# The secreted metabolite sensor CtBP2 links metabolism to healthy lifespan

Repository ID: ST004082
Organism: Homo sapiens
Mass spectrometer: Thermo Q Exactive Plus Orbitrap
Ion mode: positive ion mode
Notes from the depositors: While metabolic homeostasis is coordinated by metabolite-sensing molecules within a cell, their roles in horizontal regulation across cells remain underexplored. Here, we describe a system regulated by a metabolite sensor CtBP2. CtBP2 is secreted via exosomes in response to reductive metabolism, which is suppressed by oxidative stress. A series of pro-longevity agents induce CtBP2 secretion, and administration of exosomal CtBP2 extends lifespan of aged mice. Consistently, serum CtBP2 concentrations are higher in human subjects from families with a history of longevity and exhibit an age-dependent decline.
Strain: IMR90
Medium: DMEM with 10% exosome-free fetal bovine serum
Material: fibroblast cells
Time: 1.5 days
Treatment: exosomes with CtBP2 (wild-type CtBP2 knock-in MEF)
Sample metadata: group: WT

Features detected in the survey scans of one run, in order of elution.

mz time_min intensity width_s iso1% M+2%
118.086 15.33 1.2e5 7 - -
132.958 15.34 2.1e4 2 - -
152.969 15.35 1.2e4 14 - -
132.958 15.37 2.3e4 4 - -
69.113 15.38 5.4e4 8 - -
169.086 15.38 1.2e4 4 - -
141.091 15.42 1.7e4 18 - -
74.096 15.43 5.5e4 17 - -
87.080 15.44 4.1e4 70 - -
69.113 15.45 5.5e4 22 - -
99.044 15.45 1.2e4 4 - -
118.086 15.46 1.2e5 7 - -
624.033 15.49 1.9e4 345 - -
118.086 15.50 1.2e5 3 - -
132.958 15.51 3.7e4 10 - -
167.013 15.55 3.6e4 13 - -
113.060 15.55 1.2e4 3 - -
168.979 15.58 1.0e5 15 - -
164.984 15.58 6.2e4 5 3 -
182.995 15.58 2.8e4 3 - -
170.980 15.58 2.7e4 10 - -
152.969 15.58 1.8e4 13 - -
113.060 15.60 1.2e4 9 - -
132.958 15.61 2.8e4 3 - -
660.988 15.64 2.4e4 2 - -
132.958 15.68 3.3e4 9 - -
168.979 15.69 8.0e4 11 - -
111.011 15.70 1.5e4 350 - -
667.087 15.71 2.9e4 214 - -
201.102 15.71 1.2e4 350 - -
517.184 15.71 4.0e4 15 25 6
118.086 15.72 1.2e5 11 - -
130.050 15.74 1.4e4 49 - -
269.088 15.78 7.2e4 9 11 -
137.046 15.78 1.8e4 9 - -
69.113 15.79 5.3e4 8 - -
167.013 15.79 3.3e4 6 4 -
69.112 15.79 1.4e4 5 - -
132.958 15.80 3.1e4 4 - -
201.112 15.80 1.9e4 248 - -
